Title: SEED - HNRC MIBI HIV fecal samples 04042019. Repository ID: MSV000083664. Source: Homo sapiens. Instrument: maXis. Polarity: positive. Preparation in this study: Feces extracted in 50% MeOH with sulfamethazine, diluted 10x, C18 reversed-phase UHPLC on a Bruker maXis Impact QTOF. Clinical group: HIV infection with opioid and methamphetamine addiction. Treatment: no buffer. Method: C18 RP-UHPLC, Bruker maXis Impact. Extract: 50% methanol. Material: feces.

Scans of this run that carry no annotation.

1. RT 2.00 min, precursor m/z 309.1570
# over 25%
129.0266 / 151.0387 / 181.0502 / 225.0758 / 231.0671 / 275.0917
# 5 to 25%
126.0677 / 132.0403 / 153.0529 / 157.0759 / 158.0572 / 173.0537 / 174.0303 / 182.0528 / 203.0699 / 215.0380 / 216.0792 / 220.0374 / 226.0770 / 242.0540 / 260.0676 / 263.0708 / 274.0461 / 276.0935 / 280.1227

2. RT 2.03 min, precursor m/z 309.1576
# over 25%
129.0264 / 181.0492 / 225.0762 / 231.0646 / 275.0919
# 5 to 25%
138.0354 / 142.0283 / 146.0374 / 151.0400 / 170.0703 / 173.0514 / 175.0726 / 210.0529 / 226.0782 / 232.0679 / 242.0559 / 259.0217 / 260.0686 / 261.0736 / 263.0672 / 274.0442 / 276.0931 / 280.1200
# up to 5%
124.0501 / 132.0393 / 153.0621 / 164.0452 / 168.0518 / 169.0542 / 171.0867 / 216.0783 / 291.0635 / 294.0888

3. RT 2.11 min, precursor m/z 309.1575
# over 25%
129.0259 / 181.0495 / 225.0760 / 231.0657 / 275.0919
# 5 to 25%
146.0363 / 151.0389 / 160.0541 / 169.0509 / 173.0514 / 226.0789 / 242.0571 / 260.0694 / 261.0726 / 276.0940 / 280.1236
# up to 5%
104.1070 / 132.0358 / 153.0483 / 168.0511 / 182.0553 / 184.0581 / 188.0482 / 220.0380 / 232.0655

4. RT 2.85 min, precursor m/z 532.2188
# over 25%
473.1442 / 474.1466
# 5 to 25%
265.0868 / 275.0919 / 475.1519 / 532.2178
# up to 5%
143.0358 / 231.0638 / 293.0797 / 297.1142 / 325.1054 / 342.1072

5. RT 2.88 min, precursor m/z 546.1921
# over 25%
403.0968 / 404.0978
# 5 to 25%
138.0918 / 385.0866 / 405.0942 / 407.0942
# up to 5%
126.0923 / 129.1047 / 168.0679 / 215.1408 / 403.0378 / 528.1819 / 546.1876

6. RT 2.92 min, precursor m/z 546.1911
# over 25%
403.0966
# 5 to 25%
385.0848 / 404.0970 / 405.0952 / 546.1879
# up to 5%
126.0923 / 386.0809

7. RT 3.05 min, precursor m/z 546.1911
# over 25%
403.0959
# 5 to 25%
385.0863 / 404.0994 / 405.0932
# up to 5%
386.0866 / 546.1918

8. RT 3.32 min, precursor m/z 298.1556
# over 25%
268.1078 / 283.1296 / 298.1551
# 5 to 25%
120.0797 / 147.0526 / 240.1111 / 266.1270 / 269.1128 / 282.1260 / 284.1338

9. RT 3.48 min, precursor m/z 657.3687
# over 25%
657.3680
# 5 to 25%
129.1007 / 156.0787 / 230.1143 / 235.1053
# up to 5%
341.0983

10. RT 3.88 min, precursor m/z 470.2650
# over 25%
345.1812 / 470.2658
# 5 to 25%
126.0905 / 166.0865 / 180.1020 / 285.1600 / 344.1744 / 346.1853
# up to 5%
178.0855 / 286.1650 / 347.1879

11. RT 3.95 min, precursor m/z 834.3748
# over 25%
180.1021
# 5 to 25%
181.1047 / 305.1864 / 530.1950
# up to 5%
306.1890 / 531.1969

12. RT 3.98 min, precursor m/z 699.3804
# over 25%
699.3782
# 5 to 25%
129.1029 / 133.0868 / 231.1137 / 437.2372 / 696.3636
# up to 5%
86.0993 / 121.1007 / 126.0556 / 180.0998 / 393.2121 / 420.2464 / 696.8796 / 697.3789

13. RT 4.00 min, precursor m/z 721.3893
# over 25%
721.3902
# 5 to 25%
718.3823
# up to 5%
133.0869 / 201.1239 / 213.0807 / 245.0763 / 261.1270 / 299.1307 / 417.2104 / 437.2342 / 472.2014 / 481.2659 / 525.2861 / 597.2874 / 609.3444 / 718.8934

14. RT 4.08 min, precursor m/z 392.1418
# over 25%
330.1251
# 5 to 25%
183.0369 / 282.1230 / 292.1079 / 331.1286
# up to 5%
157.0582 / 166.0873

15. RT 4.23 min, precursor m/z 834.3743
# over 25%
180.1021
# 5 to 25%
181.1049 / 305.1860 / 530.1952 / 531.1984
# up to 5%
306.1889

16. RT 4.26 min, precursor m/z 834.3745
# over 25%
180.1021
# 5 to 25%
181.1052 / 305.1858 / 530.1957 / 531.1979

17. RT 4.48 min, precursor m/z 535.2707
# over 25%
410.1864 / 411.1888 / 535.2709
# 5 to 25%
293.1295 / 409.1788 / 412.1931
# up to 5%
247.1228 / 294.1313

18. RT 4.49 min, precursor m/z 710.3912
# over 25%
585.3068 / 710.3919
# 5 to 25%
293.1296 / 460.2223 / 586.3124 / 708.3730
# up to 5%
126.0930 / 294.1301 / 343.1642 / 386.1909 / 418.2146 / 458.2115 / 459.2063 / 465.2599 / 511.2757 / 524.2867 / 525.2881 / 583.2894 / 584.3037 / 587.3133

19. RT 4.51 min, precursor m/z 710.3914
# over 25%
585.3077 / 710.3914
# 5 to 25%
293.1312 / 460.2218 / 586.3128 / 708.3793
# up to 5%
294.1328 / 303.1714 / 343.1680 / 386.1883 / 398.1823 / 458.2104 / 459.2163 / 461.2256 / 465.2632 / 467.2802 / 511.2722 / 524.2784 / 525.2840 / 567.2886 / 583.2968 / 584.3004 / 587.3110 / 707.3690

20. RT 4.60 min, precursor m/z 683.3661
# over 25%
194.1169 / 266.1024 / 303.1703
# 5 to 25%
192.1020 / 204.1031 / 220.0974 / 248.0918 / 267.1064 / 268.1212 / 293.1855 / 304.1737 / 319.2036 / 329.1848 / 345.1821 / 391.1855 / 470.2584
# up to 5%
126.0928 / 168.1008 / 176.1070 / 222.1113 / 250.1071 / 317.1854 / 333.1801 / 392.1849 / 393.2040 / 546.2645 / 595.3489 / 596.3534 / 631.3478

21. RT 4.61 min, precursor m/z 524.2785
# over 25%
189.1024 / 192.1019 / 231.1133 / 251.1397 / 524.2770
# 5 to 25%
190.1056 / 191.1169 / 193.1060 / 214.0874 / 215.1146 / 232.1176 / 249.1256 / 250.1293 / 252.1463 / 337.1551 / 462.2778 / 506.2669
# up to 5%
162.0899 / 172.0761 / 207.1096 / 216.1257 / 233.1297 / 376.2246 / 463.2754 / 507.2731

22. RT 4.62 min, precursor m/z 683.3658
# over 25%
194.1166 / 266.1022 / 303.1697
# 5 to 25%
166.0821 / 168.1032 / 192.1017 / 204.1005 / 220.0973 / 248.0904 / 267.1057 / 268.1211 / 269.1238 / 293.1845 / 304.1740 / 317.1867 / 319.2014 / 320.2024 / 353.2299 / 391.1876 / 392.1877 / 470.2715 / 506.2778
# up to 5%
126.0886 / 180.1047 / 250.1101 / 264.0952 / 318.1862 / 329.1810 / 334.1877 / 344.1691 / 468.2468 / 494.2646 / 521.2371 / 546.2735 / 595.3439 / 631.3573

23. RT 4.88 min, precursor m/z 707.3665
# over 25%
582.2817 / 707.3649
# 5 to 25%
290.1024 / 439.1864 / 457.1950 / 470.2621 / 564.2702 / 580.2654 / 583.2880 / 595.3474 / 705.3503
# up to 5%
126.0928 / 291.1036 / 292.1187 / 344.1738 / 379.1683 / 397.1742 / 421.1697 / 422.1810 / 440.1881 / 455.1817 / 456.1909 / 458.1973 / 504.2519 / 522.2653 / 523.2653 / 546.2582 / 565.2719 / 566.2723 / 581.2679 / 584.2868 / 593.3341 / 594.3444 / 596.3514 / 689.3603 / 690.3560

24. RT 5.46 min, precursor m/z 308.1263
# over 25%
308.1261
# 5 to 25%
131.0499

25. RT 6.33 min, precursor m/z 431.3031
# over 25%
112.0283 / 131.0018 / 203.1122 / 223.0491 / 239.1318 / 257.1413 / 275.1530 / 294.1952 / 331.1801 / 349.1906
# 5 to 25%
95.0865 / 112.9930 / 121.0330 / 132.0060 / 149.0127 / 167.0223 / 183.1729 / 212.1185 / 224.0527 / 240.1334 / 257.2107 / 258.1462 / 293.1680 / 294.6981 / 313.1720 / 332.1803 / 350.1920
# up to 5%
71.0871 / 93.0195 / 109.1001 / 113.0283 / 205.0338 / 239.0615 / 258.2157 / 276.1611 / 405.2151

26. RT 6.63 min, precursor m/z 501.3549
# over 25%
501.3552
# 5 to 25%
499.3777

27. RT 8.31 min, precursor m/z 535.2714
# over 25%
535.2706
# 5 to 25%
435.2552 / 507.2775 / 508.2744
# up to 5%
207.0339 / 223.0628 / 281.0502 / 281.2901 / 282.2802 / 355.0668 / 433.2086 / 434.2471 / 436.2591 / 447.2218 / 448.2190 / 461.2322 / 462.2481 / 463.2900 / 506.2381 / 509.2733

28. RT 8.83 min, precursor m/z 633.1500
# over 25%
633.1491
# up to 5%
73.0465 / 80.9485 / 223.0573 / 224.0655 / 225.0500 / 281.0477 / 282.0544 / 287.0062 / 301.0656 / 355.0777 / 357.0697 / 358.0700 / 431.0817

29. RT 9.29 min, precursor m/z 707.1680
# over 25%
707.1688
# up to 5%
164.9193 / 184.8901 / 223.0619 / 224.0668 / 226.0485 / 242.8500 / 268.0010 / 284.8106 / 300.0659 / 355.0702 / 356.0715 / 357.0696 / 358.0704 / 361.0245 / 431.0865

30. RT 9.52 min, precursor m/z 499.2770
# over 25%
499.2755
# 5 to 25%
184.8896
# up to 5%
80.9472

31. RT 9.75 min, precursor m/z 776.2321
# over 25%
281.0487 / 285.0118 / 355.0690 / 356.0663 / 359.0273 / 371.0987
# 5 to 25%
149.0457 / 208.8896 / 223.0662 / 225.0435 / 267.0008 / 280.7998 / 284.9742 / 297.0836 / 299.0606 / 341.0148 / 342.0161 / 357.0698 / 360.0238 / 429.0902

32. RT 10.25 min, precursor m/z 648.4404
# over 25%
648.4386
# 5 to 25%
216.9215
# up to 5%
82.9435 / 90.9763 / 158.9662 / 218.9247 / 342.7784

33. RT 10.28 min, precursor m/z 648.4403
# over 25%
648.4404
# 5 to 25%
90.9768
# up to 5%
80.9461 / 216.9247 / 645.4998

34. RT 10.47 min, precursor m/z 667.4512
# over 25%
667.4539
# 5 to 25%
226.9536
# up to 5%
90.9763 / 158.9646 / 200.9525 / 208.8962 / 216.9230 / 284.8146 / 304.9768 / 563.3797

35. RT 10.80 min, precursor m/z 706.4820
# over 25%
706.4809
# 5 to 25%
200.9524 / 216.9198
# up to 5%
158.9622 / 208.8916 / 218.9192 / 226.9486

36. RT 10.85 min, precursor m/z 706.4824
# over 25%
706.4823
# 5 to 25%
226.9521
# up to 5%
80.9469 / 158.9651 / 200.9529 / 216.9217 / 218.9226 / 551.3348 / 607.3923 / 663.4637 / 664.4490 / 704.4977

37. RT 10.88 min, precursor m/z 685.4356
# over 25%
685.4365

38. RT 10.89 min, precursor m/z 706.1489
# over 25%
706.1486
# 5 to 25%
551.3329 / 607.3931
# up to 5%
158.9647 / 200.9543 / 216.9212 / 226.9494 / 371.1609 / 371.2403 / 439.1996 / 495.2699 / 552.3503 / 663.4494 / 664.4609

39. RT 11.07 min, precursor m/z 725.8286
# over 25%
725.8301
# 5 to 25%
216.9215 / 226.9521 / 685.4324 / 686.4320
# up to 5%
158.9634 / 274.8834 / 640.9297 / 687.4385

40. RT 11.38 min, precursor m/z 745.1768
# over 25%
745.1779
# up to 5%
90.9762 / 158.9651 / 216.9216 / 226.9500 / 320.8622 / 559.5110

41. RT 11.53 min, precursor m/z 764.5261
# over 25%
226.9516 / 764.5244
# 5 to 25%
90.9761 / 158.9640 / 216.9214 / 362.9311

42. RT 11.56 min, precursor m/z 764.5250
# over 25%
764.5242
# 5 to 25%
158.9628 / 226.9506
# up to 5%
216.9229 / 218.9230

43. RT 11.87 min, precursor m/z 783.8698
# over 25%
783.8700
# 5 to 25%
158.9624 / 226.9510
# up to 5%
175.0351 / 216.9229 / 294.9465 / 781.1989
